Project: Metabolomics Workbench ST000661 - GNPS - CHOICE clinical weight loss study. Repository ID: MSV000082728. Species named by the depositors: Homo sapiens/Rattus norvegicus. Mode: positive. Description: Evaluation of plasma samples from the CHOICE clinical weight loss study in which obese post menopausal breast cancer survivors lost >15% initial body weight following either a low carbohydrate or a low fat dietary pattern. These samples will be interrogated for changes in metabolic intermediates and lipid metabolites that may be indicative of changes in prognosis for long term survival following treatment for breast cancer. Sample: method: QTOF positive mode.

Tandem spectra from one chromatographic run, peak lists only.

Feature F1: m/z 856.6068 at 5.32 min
#MZ	intensity
797.4789	100
671.4988	76
184.0717	65
838.4775	51
797.5391	50
796.5772	37
812.5176	30
59.0657	30
838.5898	28
589.3097	19
798.5412	15
796.4846	12
185.0794	11
104.1121	8

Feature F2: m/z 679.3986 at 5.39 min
#MZ	intensity
679.3959	100
59.0641	14
621.3425	12
619.2214	5
59.0873	3
619.1722	2
485.1259	1

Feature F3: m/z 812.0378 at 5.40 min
#MZ	intensity
618.0048	100
812.0342	25
441.9896	19
618.1832	13
515.8971	9
531.9042	4

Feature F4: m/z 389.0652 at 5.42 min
#MZ	intensity
195.0357	100
116.9681	35
371.0538	16
134.9781	4
389.0652	4

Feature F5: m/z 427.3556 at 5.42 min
#MZ	intensity
427.3582	100
165.0915	19
185.1147	17
195.0377	11
231.1354	10
185.1350	9
409.3508	9
199.1114	8
203.1434	6
139.1106	6
116.9654	6
203.1079	5
149.1034	4
57.0760	4

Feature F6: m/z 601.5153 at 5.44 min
#MZ	intensity
601.5201	100
542.3143	26
560.3237	17
95.0824	2
407.3440	2

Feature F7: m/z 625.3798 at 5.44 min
#MZ	intensity
195.0352	100
625.3778	52
116.9679	9
339.2902	5
237.0838	4
431.3484	3

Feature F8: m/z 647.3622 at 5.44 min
#MZ	intensity
453.3330	100
647.3624	34
187.0361	16
453.3938	14
201.0451	9
217.0175	8
453.0883	4
259.0647	3
187.0562	3

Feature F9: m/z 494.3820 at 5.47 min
#MZ	intensity
494.3847	100
453.3893	79
435.3774	23
476.3699	16
453.3342	9
187.0483	7
465.3551	5
405.3575	5
388.3619	5
210.0810	5
453.4354	4
419.3708	4
168.0663	2

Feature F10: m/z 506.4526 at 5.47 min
#MZ	intensity
430.3799	100
59.0628	35
60.0843	34
428.3576	33
448.3890	26
167.0660	21
446.3757	17
195.0478	17
165.0901	16
205.1253	9
59.0740	6
179.0724	5
151.0799	5

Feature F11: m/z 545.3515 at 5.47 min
#MZ	intensity
545.3486	100
527.3365	17
527.3557	11
485.3280	7
427.0045	3
467.3199	3
98.9782	3
509.3307	2
351.2124	2
195.0344	2
485.3727	1

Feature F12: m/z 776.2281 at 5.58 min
#MZ	intensity
776.2327	100
371.1011	41
355.0702	40
429.0879	20
445.1176	16
503.1070	14
281.0502	14
741.1976	13
341.0198	12
184.0733	11
297.0828	5
223.0625	5
266.9976	4
519.1354	4

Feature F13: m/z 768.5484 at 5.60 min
#MZ	intensity
768.5536	100
184.0726	14
310.3115	12
709.4217	6
627.5458	1
766.0501	1
766.1122	1
750.5211	1
429.3743	1

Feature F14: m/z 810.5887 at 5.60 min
#MZ	intensity
810.5932	100
616.1775	57
184.0728	12
752.5193	7
557.1616	7
625.5126	3
792.5822	3
627.4858	2

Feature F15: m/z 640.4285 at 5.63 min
#MZ	intensity
195.0356	100
640.4258	41
165.0927	34
446.3784	18
429.3696	9
116.9718	8
623.3749	7
429.4018	5
623.3132	4

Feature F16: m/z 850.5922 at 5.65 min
#MZ	intensity
850.5908	100
184.0729	12
832.5974	11
832.5732	8
667.4679	5
790.5302	4
791.4713	4
791.5183	3
847.8973	2
667.5137	2
790.5794	2
791.4537	2
789.5043	2
667.5484	1

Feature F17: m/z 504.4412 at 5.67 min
#MZ	intensity
504.4458	100
487.4138	94
427.3512	81
444.3833	70
428.3610	59
429.3809	56
445.3705	44
205.1258	41
165.0914	41
433.3703	36
417.3694	35
151.0785	32
446.3604	21
385.3540	19

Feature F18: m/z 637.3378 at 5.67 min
#MZ	intensity
637.3423	100
353.1841	16
297.1271	12
229.0979	9
323.1770	9
431.1724	9
431.1912	8
267.1504	8
581.2423	7
173.0262	4
618.9938	4
211.0523	4
442.9946	3
147.0799	2

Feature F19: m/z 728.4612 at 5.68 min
#MZ	intensity
219.1733	100
728.4532	19
184.0751	18
185.0774	13
163.1128	7
184.0911	4

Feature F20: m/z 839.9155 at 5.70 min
#MZ	intensity
781.5541	100
184.0729	14
822.4722	8
780.5538	7

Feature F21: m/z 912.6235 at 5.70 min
#MZ	intensity
854.5687	100
912.6126	27
184.0733	13
852.5557	12
718.6030	7
693.4756	6
827.5339	5
854.6226	4
793.4709	3
876.5668	3

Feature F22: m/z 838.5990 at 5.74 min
#MZ	intensity
780.5536	100
838.5944	50
184.0737	28
830.5739	14
653.5492	3

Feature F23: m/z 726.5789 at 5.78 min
#MZ	intensity
667.4869	100
543.4929	62
542.4897	11
666.4856	9
724.2623	3

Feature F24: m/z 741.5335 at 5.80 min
#MZ	intensity
741.5275	100
682.4537	20
542.4854	12
739.1524	5
444.2155	5
558.4741	4
542.5021	4
520.5199	4
666.4766	3
666.4997	3
503.2889	3
725.5441	3
502.4925	3
162.9513	2

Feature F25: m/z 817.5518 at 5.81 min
#MZ	intensity
806.5667	100
184.0734	99
817.5569	46
219.1752	18
124.9996	10
520.3306	9
502.3234	7
544.3359	7
185.0768	5
759.5848	4
688.3868	4
632.3364	4
166.0621	4
179.1076	4

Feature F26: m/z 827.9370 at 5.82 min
#MZ	intensity
809.5909	100
184.0735	36
769.5554	16
807.5761	6
185.0767	4
525.3925	3

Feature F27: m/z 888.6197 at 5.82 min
#MZ	intensity
628.5379	100
830.5691	100
627.5385	16
184.0732	16
341.3073	6
342.3101	5

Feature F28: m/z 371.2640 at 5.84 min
#MZ	intensity
195.0365	100
116.9688	92
371.2692	56
162.9479	43
362.2616	40
310.9960	17
118.9823	16
328.9966	15
268.9458	14
329.0117	13
241.1851	13
264.2668	10
159.0170	8
134.9772	7

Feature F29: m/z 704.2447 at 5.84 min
#MZ	intensity
184.0733	100
185.0766	6
125.0005	6
685.5673	5

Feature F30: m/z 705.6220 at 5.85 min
#MZ	intensity
184.0739	100
185.0766	34
186.0779	15
703.3486	3
687.5731	3

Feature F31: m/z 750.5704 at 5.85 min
#MZ	intensity
750.5648	100
184.0734	23
578.5236	14
609.4928	7
714.4760	3
577.5161	2
201.1724	2
359.2588	2
361.2789	1

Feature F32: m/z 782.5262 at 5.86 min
#MZ	intensity
184.0740	100
780.0867	16
125.0004	6
520.3382	5

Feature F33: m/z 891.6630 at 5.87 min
#MZ	intensity
184.0745	100
782.5712	52
833.5832	39
631.5464	38
629.5370	36
891.6517	34
630.5460	32
628.5370	28
629.5627	17
125.0019	15
794.5425	13
342.3135	8
344.3137	8
502.3307	7

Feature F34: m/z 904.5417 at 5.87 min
#MZ	intensity
627.5344	100
887.5652	14
341.3049	6

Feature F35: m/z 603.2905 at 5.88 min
#MZ	intensity
603.2931	100
361.2758	30
269.2272	21
287.2409	19
441.2314	14
585.2716	12
155.0090	10
317.0609	7
189.1612	4
203.1823	4
189.1811	3
259.2391	3
161.1305	2
245.2284	2

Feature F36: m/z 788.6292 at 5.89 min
#MZ	intensity
788.6260	100
184.0734	23
647.4999	17
603.5316	2
361.2755	1
770.6206	1
599.5093	1
185.0761	1

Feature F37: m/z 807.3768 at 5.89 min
#MZ	intensity
184.0739	100
185.0774	13
805.0215	5

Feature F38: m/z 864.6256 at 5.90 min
#MZ	intensity
806.5685	100
864.6203	14
184.0740	13
604.5399	5

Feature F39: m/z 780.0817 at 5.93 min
#MZ	intensity
596.4753	100
720.4583	92
184.0731	84
720.4809	45
596.4960	15
721.4833	14
778.5219	10
125.0000	8
185.0751	6
719.4689	5

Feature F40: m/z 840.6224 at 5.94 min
#MZ	intensity
782.5697	100
840.6174	23
184.0729	15

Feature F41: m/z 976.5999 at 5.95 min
#MZ	intensity
782.5692	100
976.5981	33
184.0721	10

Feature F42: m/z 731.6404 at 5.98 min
#MZ	intensity
184.0732	100
185.0765	29
186.0773	12
713.5859	4

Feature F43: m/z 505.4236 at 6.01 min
#MZ	intensity
505.4279	100
445.3740	50
403.3512	37
427.3513	25
167.0630	23
475.7562	13
137.0609	12
137.0962	11
165.0893	9
195.0319	9
417.3630	9
403.3615	9
165.1070	8
116.9688	6

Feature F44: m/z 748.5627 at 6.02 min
#MZ	intensity
748.5639	100
184.0743	39
607.5043	12
731.5610	10
708.4649	10
719.0193	7
546.5275	7
165.0980	7
719.0434	5
185.0735	3
733.6094	3
311.3152	3
586.5713	2
528.5054	1

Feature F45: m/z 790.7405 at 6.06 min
#MZ	intensity
732.5511	100
605.5513	53
184.0735	37
369.3499	32
649.5185	23
404.3887	8
731.4450	6
604.5439	5
730.2266	4

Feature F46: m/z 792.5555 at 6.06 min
#MZ	intensity
792.5591	100
603.5353	90
775.5508	11
734.5715	9
607.5679	9
184.0722	8
755.5435	3

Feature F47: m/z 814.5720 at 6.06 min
#MZ	intensity
814.5711	100
806.5667	53
184.0734	39
125.0001	6
496.3344	5
623.4997	4
756.5471	3
629.5493	3
184.8539	3
550.3274	3
166.0607	2
631.5179	2
673.5152	2

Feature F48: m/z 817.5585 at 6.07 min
#MZ	intensity
806.5654	100
184.0725	68
550.3309	43
769.4722	18
807.5797	18
645.4805	17
478.3277	16
758.4709	10
623.5121	10
185.0778	10
815.0007	7
634.4949	7
628.5494	6
809.5772	5

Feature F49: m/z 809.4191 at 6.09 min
#MZ	intensity
184.0737	100
185.0766	31
186.0776	18
807.0093	5
125.0001	4

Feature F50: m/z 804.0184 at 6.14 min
#MZ	intensity
782.5688	100
184.0730	91
783.5703	91
784.5790	51
732.6044	44
745.4801	38
86.0986	36
621.4861	21
198.0879	12
185.0759	8
87.1058	6
478.3362	6
198.1031	5
526.3339	4

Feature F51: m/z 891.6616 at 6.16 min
#MZ	intensity
833.5900	100
891.6626	87
184.0739	14
832.5803	8
198.0861	5
820.5699	5
86.0983	4
820.6141	4

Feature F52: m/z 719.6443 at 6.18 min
#MZ	intensity
184.0740	100
185.0773	33
186.0779	14
701.5865	4
125.0002	3

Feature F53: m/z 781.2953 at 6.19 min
#MZ	intensity
184.0741	100
758.5716	46
125.0016	17
597.4827	13
496.3404	12
502.3413	8
575.5082	6
760.5744	6
478.3248	6
721.4677	6
722.4906	5
166.0624	5
761.5784	5
721.5051	5

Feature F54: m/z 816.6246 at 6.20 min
#MZ	intensity
758.5681	100
184.0736	27
782.5694	13
125.0005	3

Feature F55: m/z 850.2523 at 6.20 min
#MZ	intensity
850.2543	100
355.0736	83
371.1042	47
445.1202	45
429.0910	28
815.2062	23
341.0274	22
281.0514	19
802.0786	18
389.1165	16
519.1639	15
371.1249	12
503.0991	11
267.0023	5

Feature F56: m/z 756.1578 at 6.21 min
#MZ	intensity
184.0739	100
125.0015	4

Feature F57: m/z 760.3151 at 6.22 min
#MZ	intensity
184.0739	100
185.0766	21
125.0010	5
186.0782	5

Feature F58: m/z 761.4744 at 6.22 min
#MZ	intensity
184.0737	100
185.0766	37
186.0782	26
187.0806	3
124.9993	3

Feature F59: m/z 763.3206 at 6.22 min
#MZ	intensity
186.0801	100
184.0755	84
185.0787	69
184.0893	17
187.0772	11

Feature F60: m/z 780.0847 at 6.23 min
#MZ	intensity
759.5661	100
758.5720	98
760.5786	88
759.5881	82
184.0751	74
575.5044	21
758.5457	18
721.4952	17
185.0798	9
597.4848	5

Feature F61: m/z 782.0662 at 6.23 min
#MZ	intensity
184.0740	100
598.4908	16
780.0826	15
782.0600	12
722.4811	11
780.5483	6
576.5130	6
526.3344	5
597.4873	4
146.9823	4
478.3307	3

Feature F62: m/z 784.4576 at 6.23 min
#MZ	intensity
184.0738	100
185.0766	26
186.0776	10
782.0925	4
124.9998	3

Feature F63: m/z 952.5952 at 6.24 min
#MZ	intensity
758.5696	100
952.6003	17
184.0734	13

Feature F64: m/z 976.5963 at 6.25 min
#MZ	intensity
782.5681	100
976.6002	15
184.0737	11

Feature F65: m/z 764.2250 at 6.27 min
#MZ	intensity
623.5047	100
184.0746	43
579.5367	7
125.0022	4
186.0801	3

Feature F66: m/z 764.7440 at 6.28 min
#MZ	intensity
623.5032	100
579.5356	21
575.5087	4

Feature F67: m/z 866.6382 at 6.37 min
#MZ	intensity
808.5854	100
866.6377	17
184.0732	14

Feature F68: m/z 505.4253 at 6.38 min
#MZ	intensity
505.4251	100
433.3707	55
445.3667	48
431.3550	34
167.0719	28
427.3538	8
165.0897	7
151.0766	7
165.1061	2

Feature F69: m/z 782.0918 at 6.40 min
#MZ	intensity
184.0732	100
758.5597	14
125.0019	12

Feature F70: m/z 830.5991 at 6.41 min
#MZ	intensity
647.5008	100
771.4933	98
625.5168	11
184.0727	5
827.9297	5
146.9826	5

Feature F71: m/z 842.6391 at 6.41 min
#MZ	intensity
784.5848	100
842.6334	23
184.0728	18
783.4906	7
659.5002	6
647.5006	4

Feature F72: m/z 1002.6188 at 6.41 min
#MZ	intensity
808.5853	100
1002.6095	22
184.0732	11

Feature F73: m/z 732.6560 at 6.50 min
#MZ	intensity
184.0737	100
185.0762	18
714.5977	3

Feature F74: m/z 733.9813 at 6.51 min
#MZ	intensity
184.0728	100
185.0757	26
186.0785	10
731.3043	5
715.5979	4
125.0002	3

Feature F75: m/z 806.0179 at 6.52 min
#MZ	intensity
184.0723	100
785.5772	33
798.6290	25
796.5928	20
786.5880	15
715.4661	14
796.5665	12
746.4755	12
797.5710	9
784.6091	9
569.1918	8
785.5995	6
784.5784	5
792.6070	3

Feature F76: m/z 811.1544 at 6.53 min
#MZ	intensity
184.0734	100
185.0764	20
808.5836	16
796.5840	15
617.1791	12
186.0785	5
125.0001	4

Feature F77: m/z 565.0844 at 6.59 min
#MZ	intensity
371.0557	100
195.0360	26
329.0080	15
565.0793	14
310.9958	10
353.0414	9
268.9466	6
116.9685	4

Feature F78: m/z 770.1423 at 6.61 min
#MZ	intensity
184.0737	100
768.5849	18
762.5893	12
185.0766	12
760.5812	7
768.6205	6
124.9994	5
761.6124	4
756.5412	4

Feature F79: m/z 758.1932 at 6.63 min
#MZ	intensity
184.0732	100
124.9992	4

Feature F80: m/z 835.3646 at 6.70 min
#MZ	intensity
184.0739	100
185.0764	15
832.9606	6
125.0002	5

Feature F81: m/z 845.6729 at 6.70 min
#MZ	intensity
184.0737	100
834.5994	66
835.6035	36
673.5229	26
550.3318	26
185.0766	15
797.5241	15
506.3652	13
774.6022	12
786.5087	9
662.5184	9
835.5728	6
797.4807	6
787.6006	6

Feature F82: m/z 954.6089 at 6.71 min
#MZ	intensity
760.5845	100
954.6124	18
184.0737	11

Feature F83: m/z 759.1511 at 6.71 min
#MZ	intensity
184.0741	100
326.9689	5
125.0056	5
266.2824	5

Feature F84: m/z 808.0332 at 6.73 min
#MZ	intensity
184.0727	100
185.0777	12
795.5964	8
788.5952	5
782.5579	5
795.6442	4

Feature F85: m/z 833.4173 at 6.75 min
#MZ	intensity
650.5195	100
774.5136	89
184.0724	27
649.5147	24
811.6025	9
773.4980	8
146.9808	8
773.5217	7
830.9434	4
627.5363	4
628.5344	4
341.3100	4
810.5936	4
490.2393	4

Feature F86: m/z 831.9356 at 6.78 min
#MZ	intensity
184.0740	100
772.5724	84
810.5908	82
811.6011	73
773.5209	68
526.3274	43
508.3595	31
506.3641	28
648.5725	20
185.0807	19
528.3411	14
689.4410	12
649.5113	12
527.3283	11

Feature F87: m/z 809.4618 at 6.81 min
#MZ	intensity
184.0733	100
786.5989	39
124.9994	9
750.5094	8
506.3575	6
626.5227	6
524.3678	3
806.9876	3

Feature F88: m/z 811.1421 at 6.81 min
#MZ	intensity
184.0738	100
125.0002	9
808.0319	6
86.0984	4

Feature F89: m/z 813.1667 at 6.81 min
#MZ	intensity
184.0737	100
185.0767	26
186.0780	9
125.0002	6
811.6055	5
810.0344	3

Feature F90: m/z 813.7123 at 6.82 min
#MZ	intensity
184.0735	100
185.0765	42
186.0777	27
811.0350	8
187.0813	3
125.0000	3

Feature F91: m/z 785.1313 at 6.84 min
#MZ	intensity
184.0730	100
185.0748	4
124.9991	4
184.0978	4
